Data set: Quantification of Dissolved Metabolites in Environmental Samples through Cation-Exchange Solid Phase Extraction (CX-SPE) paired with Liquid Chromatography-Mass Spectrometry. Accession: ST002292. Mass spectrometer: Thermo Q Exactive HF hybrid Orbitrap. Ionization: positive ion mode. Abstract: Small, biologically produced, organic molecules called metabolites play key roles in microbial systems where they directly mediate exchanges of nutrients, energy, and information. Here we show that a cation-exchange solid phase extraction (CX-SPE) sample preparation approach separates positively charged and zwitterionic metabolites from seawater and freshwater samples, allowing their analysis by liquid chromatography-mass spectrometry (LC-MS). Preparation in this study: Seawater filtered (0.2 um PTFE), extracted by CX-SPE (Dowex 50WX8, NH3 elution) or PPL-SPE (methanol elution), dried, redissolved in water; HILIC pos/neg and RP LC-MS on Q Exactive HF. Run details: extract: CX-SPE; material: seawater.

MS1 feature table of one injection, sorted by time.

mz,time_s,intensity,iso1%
138.066,6,9.2e4,-
101.035,6,8.9e4,-
399.347,6,8.3e4,-
108.056,6,6.1e4,-
134.071,6,6.1e4,-
75.996,6,4.6e4,-
71.061,7,9.2e4,-
164.118,7,7.0e4,-
141.102,8,9.5e4,-
98.061,8,8.7e4,-
116.071,8,7.9e4,-
128.071,8,5.4e4,-
128.107,8,5.4e4,-
123.056,8,4.0e4,-
156.077,8,3.9e4,-
103.051,8,3.5e4,-
181.098,8,3.1e4,-
142.061,8,2.1e4,-
122.060,9,6.2e4,-
394.189,9,5.9e4,-
381.239,9,5.1e4,-
280.122,9,4.9e4,-
316.176,9,4.3e4,-
289.249,9,4.0e4,-
127.062,9,3.2e4,-
461.273,9,2.9e4,-
130.061,9,2.8e4,-
141.047,9,2.8e4,-
130.134,10,5.8e4,-
398.265,10,4.8e4,-
334.002,10,4.4e4,-
310.311,10,3.1e4,-
121.029,10,3.1e4,-
136.994,10,2.6e4,-
297.192,10,2.4e4,-
449.265,11,2.9e4,-
302.223,11,2.0e4,-
138.969,13,6.9e4,-
252.138,13,3.9e4,-
136.971,14,8.0e4,-
282.030,14,6.9e4,-
398.126,14,6.8e4,-
88.051,14,4.4e4,-
148.112,14,3.5e4,-
211.294,14,3.1e4,-
315.301,14,2.6e4,-
310.037,14,2.5e4,-
217.107,14,2.4e4,-
298.176,14,2.3e4,-
358.201,14,1.8e4,-
144.081,15,3.4e4,-
302.138,15,3.1e4,-
150.128,15,1.9e4,-
82.946,15,1.7e4,-
304.249,15,4.2e4,-
101.060,15,2.7e4,-
175.098,15,2.4e4,-
288.207,15,2.4e4,-
111.081,15,2.1e4,-
177.114,15,1.7e4,-
323.057,17,3.9e4,-
412.390,17,3.6e4,-
394.234,17,3.4e4,-
371.327,17,2.4e4,-
198.149,17,2.2e4,-
140.144,17,2.1e4,-
154.086,17,2.1e4,-
166.975,18,7.9e4,-
91.051,18,7.3e4,-
90.011,18,3.6e4,-
130.065,18,2.7e4,-
136.112,18,2.0e4,-
226.108,18,2.0e4,-
144.928,18,3.5e4,-
319.055,18,2.3e4,-
106.066,18,1.9e4,-
92.008,18,1.7e4,-
314.179,19,2.0e4,-
210.185,19,1.9e4,-
88.022,19,1.7e4,-
61.062,20,2.9e4,-
134.097,21,3.9e4,-
78.956,21,2.7e4,-
192.138,21,2.5e4,-
493.327,21,2.1e4,-
335.978,21,1.6e4,-
127.075,21,1.4e4,-
352.321,22,1.8e4,-
255.207,22,1.6e4,-
153.066,22,1.6e4,-
88.059,22,1.6e4,-
137.071,23,2.7e4,-
209.129,23,2.5e4,-
432.388,23,2.3e4,-
166.086,23,2.1e4,-
180.113,23,2.0e4,-
372.961,23,1.9e4,-
227.184,23,1.7e4,-
214.180,23,1.7e4,-
108.081,24,4.7e4,-
302.306,24,3.6e4,-
438.179,24,2.8e4,-
121.076,24,2.1e4,-
220.169,24,1.7e4,-
149.060,24,1.7e4,-
194.997,24,1.7e4,-
161.096,24,1.6e4,-
105.074,24,1.6e4,-
179.064,25,3.3e4,-
329.171,25,2.0e4,-
212.901,26,1.8e4,-
370.186,26,1.7e4,-
240.142,26,1.5e4,-
251.223,27,1.9e4,-
140.071,27,1.9e4,-
461.273,27,1.8e4,-
163.087,27,1.6e4,-
107.086,28,1.4e4,-
124.112,29,1.8e4,-
120.056,29,1.7e4,-
449.338,30,3.3e4,-
149.117,30,3.1e4,-
96.058,31,2.2e4,-
132.056,31,1.7e4,-
110.080,31,1.7e4,-
198.112,31,1.4e4,-
164.107,32,2.5e4,-
493.327,32,2.2e4,-
227.356,32,2.1e4,-
136.112,32,1.7e4,-
82.053,33,1.5e4,-
67.030,34,2.0e4,-
452.322,35,2.2e4,-
88.022,35,1.6e4,-
431.014,36,7.9e4,-
256.059,36,5.8e4,-
162.103,36,2.8e4,-
177.113,36,2.1e4,-
286.213,36,2.0e4,-
135.044,36,1.9e4,-
299.161,36,1.9e4,-
138.055,36,1.8e4,-
226.211,36,1.7e4,-
261.160,37,1.6e4,-
145.985,37,1.5e4,-
286.249,38,3.5e4,-
256.264,38,2.4e4,-
416.021,38,2.4e4,-
82.946,38,2.3e4,-
161.096,38,2.1e4,-
422.203,38,2.1e4,-
314.018,38,1.9e4,-
190.097,38,1.6e4,-
283.166,38,1.6e4,-
137.082,38,1.8e4,-
388.197,39,1.6e4,-
162.009,40,8.4e4,-
370.186,40,1.8e4,-
328.202,40,1.5e4,-
130.098,40,1.5e4,-
226.108,41,1.8e4,-
340.123,42,2.1e4,-
371.327,42,2.0e4,-
227.348,42,1.7e4,-
251.985,42,1.5e4,-
251.055,43,2.5e4,-
381.110,43,2.3e4,-
352.321,43,2.1e4,-
308.197,43,2.1e4,-
150.113,43,2.0e4,-
218.211,43,2.0e4,-
410.375,43,1.9e4,-
105.070,43,1.9e4,-
228.215,43,1.6e4,-
216.124,43,1.6e4,-
381.239,43,1.5e4,-
401.348,43,1.5e4,-
406.203,43,1.4e4,-
111.067,44,9.5e4,-
112.062,44,4.4e4,-
151.033,44,2.6e4,-
110.080,44,1.8e4,-
150.128,44,1.6e4,-
158.097,45,3.9e4,-
106.066,45,3.0e4,-
512.504,45,2.4e4,-
410.183,45,2.1e4,-
234.185,45,2.1e4,-
245.096,45,2.0e4,-
70.041,45,1.9e4,-
182.118,45,1.8e4,-
94.053,45,1.7e4,-
88.059,45,1.6e4,-
233.112,45,1.6e4,-
105.074,46,1.7e4,-
229.118,47,3.5e4,-
366.211,47,2.3e4,-
182.190,47,2.0e4,-
198.113,47,1.9e4,-
158.118,47,1.7e4,-
152.107,47,1.7e4,-
166.086,48,2.2e4,-
406.057,48,2.2e4,-
136.112,48,2.2e4,-
372.961,48,2.0e4,-
217.089,48,1.5e4,-
107.086,49,1.5e4,-
312.276,52,4.8e4,-
461.139,52,2.8e4,-
398.265,52,2.4e4,-
403.234,52,2.3e4,-
227.337,52,2.2e4,-
132.056,52,2.1e4,-
218.211,52,2.1e4,-
345.181,52,1.9e4,-
251.223,52,1.6e4,-
540.535,53,2.7e4,-
318.301,53,2.5e4,-
416.021,53,2.0e4,-
245.079,53,1.8e4,-
370.963,54,4.8e4,-
550.709,54,2.0e4,-
124.112,54,1.5e4,-
82.053,54,1.4e4,-
314.179,54,2.0e4,-
167.118,54,1.8e4,-
220.169,54,1.6e4,-
420.121,55,8.1e4,-
355.935,55,4.2e4,-
458.025,55,4.1e4,-
179.118,55,2.5e4,-
717.127,55,1.8e4,-
422.203,55,1.8e4,-
329.171,55,1.4e4,-
292.015,56,4.9e4,-
313.996,56,4.6e4,-
663.453,56,2.1e4,-
88.022,56,2.0e4,-
145.097,56,1.9e4,-
308.197,56,1.7e4,-
251.985,56,1.7e4,-
292.036,57,9.4e4,-
506.206,57,2.7e4,-
399.972,57,2.5e4,-
169.097,57,2.0e4,-
328.202,57,1.4e4,-
164.007,58,3.8e4,-
226.122,58,3.6e4,-
506.040,58,2.5e4,-
179.036,58,2.0e4,-
246.134,58,1.9e4,-
104.107,58,1.8e4,-
119.086,58,1.7e4,-
67.030,58,1.7e4,-
156.138,58,1.5e4,-
261.160,59,2.3e4,-
120.066,59,2.1e4,-
178.986,59,1.9e4,-
180.113,59,1.7e4,-
202.108,59,1.6e4,-
165.139,59,1.5e4,-
382.201,60,2.6e4,-
207.124,60,2.2e4,-
288.144,60,1.9e4,-
398.994,60,1.8e4,-
370.234,60,1.6e4,-
151.123,60,1.5e4,-
214.127,61,3.5e4,-
411.261,61,2.4e4,-
140.143,61,2.3e4,-
227.331,61,2.2e4,-
406.057,61,1.9e4,-
212.165,61,1.7e4,-
94.053,61,1.7e4,-
344.228,61,1.6e4,-
212.901,62,2.3e4,-
121.076,62,2.0e4,-
240.233,62,1.6e4,-
130.061,62,1.5e4,-
413.988,63,7.9e4,-
139.050,63,4.1e4,-
126.086,63,3.0e4,-
210.185,63,2.2e4,-
281.150,63,1.9e4,-
131.082,63,1.6e4,-
461.273,64,1.9e4,-
163.087,64,1.6e4,-
190.098,64,1.5e4,-
158.081,65,2.0e4,-
280.170,65,1.9e4,-
127.050,65,1.8e4,-
163.123,65,1.7e4,-
113.046,65,1.5e4,-
439.211,65,1.5e4,-
171.138,65,1.4e4,-
467.147,66,3.1e4,-
277.155,66,1.5e4,-
141.114,66,1.5e4,-
410.184,67,2.3e4,-
345.181,67,2.2e4,-
150.091,67,2.2e4,-
357.968,67,2.1e4,-
227.326,67,2.0e4,-
392.192,67,1.9e4,-
358.234,67,1.9e4,-
182.190,67,1.8e4,-
447.160,68,4.0e4,-
252.049,68,2.6e4,-
369.135,68,2.0e4,-
153.066,68,1.7e4,-
164.136,68,1.5e4,-
456.027,69,7.0e4,-
236.082,69,2.5e4,-
474.144,69,2.2e4,-
209.129,69,2.1e4,-
217.107,69,2.0e4,-
164.118,69,1.8e4,-
251.223,69,1.7e4,-
141.066,69,1.7e4,-
82.946,69,1.6e4,-
71.050,69,1.6e4,-
159.031,69,1.4e4,-
353.936,70,9.2e4,-
249.124,70,3.1e4,-
403.234,70,1.9e4,-
230.118,70,1.7e4,-
107.086,70,1.5e4,-
370.234,70,1.4e4,-
145.986,70,1.9e4,-
170.027,70,1.9e4,-
226.108,70,1.8e4,-
169.097,70,1.7e4,-
88.022,70,1.6e4,-
550.709,72,2.0e4,-
181.097,73,2.7e4,-
678.997,73,2.3e4,-
505.121,73,2.9e4,-
319.055,73,2.0e4,-
255.207,73,1.8e4,-
158.118,74,1.5e4,-
189.114,75,3.5e4,-
590.064,75,3.4e4,-
145.097,75,2.2e4,-
105.074,75,1.8e4,-
381.110,75,1.8e4,-
316.321,75,1.8e4,-
354.337,75,1.7e4,-
82.053,75,1.6e4,-
445.383,76,4.5e4,-
371.092,76,3.4e4,-
227.184,76,2.6e4,-
141.102,76,2.2e4,-
421.049,76,1.8e4,-
82.049,76,1.7e4,-
181.109,76,1.7e4,-
352.321,76,1.5e4,-
399.347,77,2.4e4,-
308.197,77,2.0e4,-
198.113,77,1.5e4,-
239.149,78,2.1e4,-
94.053,78,1.7e4,-
275.278,79,3.5e4,-
371.229,79,2.3e4,-
215.103,79,2.2e4,-
198.149,79,2.1e4,-
331.187,79,1.4e4,-
446.168,80,7.6e4,-
407.050,80,3.0e4,-
211.293,80,2.5e4,-
372.961,80,2.4e4,-
212.901,80,2.2e4,-
245.079,80,1.6e4,-
397.974,81,5.1e4,-
136.076,81,2.4e4,-
244.264,81,2.4e4,-
554.176,82,8.4e4,48
96.056,82,7.8e4,-
628.195,82,7.2e4,-
440.153,82,6.0e4,-
112.062,82,5.6e4,-
629.196,82,4.8e4,-
680.481,82,4.5e4,52
702.214,82,4.5e4,-
703.215,82,3.4e4,58
663.454,82,3.3e4,-
120.081,82,3.2e4,-
776.233,82,3.1e4,-
106.066,82,2.8e4,-
445.667,82,2.7e4,-
108.045,82,2.3e4,-
82.066,82,1.7e4,-
220.170,82,1.7e4,-
657.256,82,1.4e4,-
144.081,83,3.7e4,-
120.056,83,3.6e4,-
150.128,83,1.9e4,-
169.097,83,1.7e4,-
356.132,84,3.8e4,-
371.103,84,3.7e4,-
463.131,84,3.3e4,-
